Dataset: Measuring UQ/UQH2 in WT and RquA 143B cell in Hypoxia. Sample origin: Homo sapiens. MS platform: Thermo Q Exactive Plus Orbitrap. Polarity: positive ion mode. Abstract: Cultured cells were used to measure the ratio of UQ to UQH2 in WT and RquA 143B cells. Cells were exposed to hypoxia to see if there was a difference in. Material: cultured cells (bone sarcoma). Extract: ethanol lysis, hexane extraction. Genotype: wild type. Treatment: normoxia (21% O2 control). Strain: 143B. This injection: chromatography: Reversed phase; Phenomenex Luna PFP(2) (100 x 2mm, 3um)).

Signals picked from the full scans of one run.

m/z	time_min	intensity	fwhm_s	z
805.563	3.46	6.8e4	7	-
865.572	3.46	4.3e4	2	-
605.548	3.46	1.7e5	56	-
887.558	3.46	5.4e4	7	-
774.548	3.46	6.7e4	1	-
848.552	3.46	5.6e4	2	-
808.468	3.46	4.3e4	3	-
759.456	3.47	4.7e4	3	-
858.617	3.47	5.4e4	1	-
793.065	3.47	5.3e4	2	-
738.530	3.47	4.4e4	5	-
865.585	3.47	4.3e4	1	-
761.482	3.47	1.6e5	3	-
816.579	3.47	5.9e4	6	-
828.559	3.47	4.5e4	6	-
786.483	3.47	1.4e5	6	-
758.459	3.47	1.3e5	6	-
733.452	3.47	1.1e5	6	-
800.539	3.47	1.1e5	5	-
786.299	3.47	1.0e5	13	-
802.550	3.48	4.1e4	3	-
737.588	3.48	9.0e4	1	-
860.497	3.48	7.5e4	4	1
854.563	3.48	4.3e4	3	1
798.563	3.48	9.1e4	2	-
801.052	3.48	5.0e4	2	-
838.614	3.48	5.8e4	1	-
749.596	3.49	1.0e5	16	-
774.549	3.49	5.9e4	1	-
769.056	3.49	4.6e4	4	-
752.036	3.50	5.0e4	12	-
799.549	3.50	5.3e4	2	-
732.773	3.50	8.0e4	3	-
860.512	3.50	6.0e4	3	-
613.529	3.50	4.6e4	2	-
817.578	3.50	4.2e4	5	-
732.903	3.50	4.2e4	1	-
773.585	3.50	9.5e4	3	-
753.038	3.50	4.9e4	4	-
863.635	3.50	4.5e4	2	-
808.464	3.50	4.2e4	2	-
870.553	3.51	4.6e4	7	-
774.614	3.51	7.8e4	3	-
765.529	3.51	7.5e4	1	-
775.531	3.51	4.2e4	1	-
738.535	3.51	4.1e4	2	-
816.588	3.51	7.7e4	3	-
759.289	3.51	4.2e4	8	-
764.606	3.51	1.1e5	14	-
838.635	3.51	6.8e4	1	-
760.359	3.51	1.7e5	3	-
734.456	3.51	7.5e4	2	-
787.301	3.51	5.5e4	1	-
848.554	3.51	5.0e4	0	-
614.622	3.52	4.0e4	1	-
750.546	3.52	8.2e4	4	-
664.443	3.52	5.9e4	1	-
801.053	3.52	4.4e4	2	-
765.547	3.52	6.0e4	1	-
734.299	3.52	5.9e4	12	-
722.564	3.52	4.2e4	4	-
775.033	3.52	4.6e4	7	-
758.352	3.52	8.6e4	6	-
860.499	3.52	6.5e4	1	-
630.546	3.52	4.4e4	15	-
863.648	3.52	4.2e4	3	-
785.568	3.53	1.5e5	2	-
848.548	3.53	5.1e4	3	-
818.608	3.53	9.1e4	1	-
799.552	3.53	5.0e4	2	-
824.591	3.53	5.5e4	1	-
802.554	3.54	4.2e4	1	-
760.875	3.54	1.3e5	2	1
733.827	3.54	5.5e4	1	-
785.591	3.54	1.7e5	3	-
805.572	3.54	5.8e4	1	-
761.214	3.54	5.2e4	12	-
765.546	3.55	6.5e4	2	-
706.335	3.55	6.2e4	1	-
733.452	3.55	1.1e5	5	-
865.575	3.55	4.6e4	2	-
786.483	3.55	1.4e5	5	-
707.443	3.55	4.7e4	5	-
785.567	3.56	1.8e5	1	-
787.004	3.56	4.6e4	9	-
664.531	3.56	5.1e4	4	-
612.607	3.56	4.4e4	2	-
824.590	3.56	5.3e4	3	-
773.039	3.56	4.1e4	3	-
858.613	3.57	5.8e4	1	-
817.588	3.57	5.6e4	1	-
793.061	3.57	4.4e4	1	-
701.564	3.57	4.7e4	1	-
814.565	3.57	4.5e4	4	-
854.558	3.57	4.2e4	1	-
861.509	3.58	4.9e4	5	-
738.527	3.58	4.7e4	1	-
764.597	3.58	1.1e5	1	-
782.057	3.58	4.5e4	6	-
706.336	3.58	6.7e4	1	-
767.049	3.59	4.1e4	21	-
860.497	3.59	7.0e4	1	-
700.574	3.59	6.5e4	2	-
773.573	3.59	8.3e4	2	-
741.552	3.59	5.8e4	5	-
752.038	3.59	4.7e4	14	1
838.619	3.59	6.4e4	1	-
865.580	3.60	4.4e4	2	-
764.607	3.60	9.6e4	1	-
828.560	3.60	4.1e4	4	-
773.586	3.60	1.1e5	2	-
805.571	3.60	6.8e4	10	-
886.533	3.60	4.6e4	1	-
734.457	3.61	7.8e4	3	-
858.603	3.61	5.6e4	10	-
848.555	3.61	5.0e4	3	-
887.554	3.61	4.8e4	3	-
842.520	3.61	4.8e4	13	-
759.456	3.61	6.1e4	2	-
765.547	3.61	6.0e4	3	-
822.619	3.61	5.3e4	1	-
662.477	3.61	5.0e4	10	-
760.875	3.61	1.3e5	3	-
764.612	3.61	1.0e5	0	-
860.512	3.61	6.2e4	2	-
703.829	3.62	4.7e4	2	-
613.524	3.62	8.5e4	6	-
816.583	3.63	8.0e4	8	-
824.591	3.63	6.1e4	2	-
759.289	3.63	4.9e4	6	-
772.068	3.63	4.5e4	5	-
761.481	3.63	1.5e5	5	-
887.564	3.63	4.6e4	2	-
808.467	3.63	4.5e4	5	-
870.553	3.63	4.3e4	4	-
758.459	3.63	1.5e5	5	-
745.043	3.63	4.2e4	5	-
850.551	3.63	4.5e4	5	-
765.546	3.64	5.8e4	4	-
860.513	3.64	5.4e4	2	-
614.623	3.64	6.7e4	0	-
612.606	3.65	6.5e4	1	-
822.613	3.65	5.0e4	1	-
865.573	3.65	4.6e4	1	-
732.773	3.65	7.8e4	1	-
741.549	3.65	6.5e4	4	-
797.611	3.65	1.4e5	1	-
773.566	3.65	9.3e4	1	-
761.213	3.66	5.1e4	4	-
775.035	3.66	4.9e4	1	-
733.351	3.66	6.8e4	1	-
822.626	3.66	5.0e4	1	-
703.321	3.66	5.0e4	1	-
870.553	3.66	4.9e4	6	-
743.578	3.66	7.8e4	1	-
817.585	3.66	5.7e4	10	-
798.598	3.67	1.1e5	2	-
863.633	3.67	5.0e4	3	-
760.875	3.67	1.3e5	3	-
863.637	3.67	5.8e4	7	-
799.548	3.67	5.5e4	6	-
887.552	3.67	5.2e4	3	-
848.550	3.67	4.1e4	2	-
764.592	3.67	1.1e5	1	-
887.562	3.67	5.7e4	2	-
753.042	3.67	4.9e4	2	-
808.465	3.68	4.1e4	5	-
758.208	3.68	5.7e4	22	-
706.432	3.68	8.6e4	1	-
774.036	3.68	6.3e4	2	-
734.300	3.68	5.5e4	5	-
822.616	3.68	5.9e4	3	-
733.352	3.68	6.1e4	2	-
703.380	3.68	4.7e4	1	-
733.292	3.69	5.7e4	3	-
760.045	3.69	4.6e4	19	-
802.551	3.69	4.3e4	4	-
798.565	3.69	9.6e4	1	-
838.611	3.69	5.4e4	2	-
771.048	3.70	4.3e4	0	-
761.477	3.70	1.4e5	2	-
824.607	3.70	5.9e4	1	-
758.458	3.70	1.5e5	5	-
786.481	3.70	1.2e5	5	-
860.510	3.71	5.8e4	11	-
723.552	3.71	4.5e4	4	-
782.059	3.71	4.1e4	2	-
703.321	3.71	6.6e4	4	-
759.455	3.71	6.1e4	2	-
780.053	3.71	5.0e4	15	-
863.642	3.71	4.2e4	1	-
765.530	3.71	6.7e4	3	-
741.550	3.71	6.7e4	4	-
759.289	3.71	5.2e4	4	-
751.048	3.71	4.4e4	3	-
773.573	3.72	7.9e4	1	-
758.856	3.72	6.8e4	1	-
865.578	3.72	4.7e4	5	-
838.629	3.72	6.4e4	1	-
861.507	3.72	5.2e4	10	-
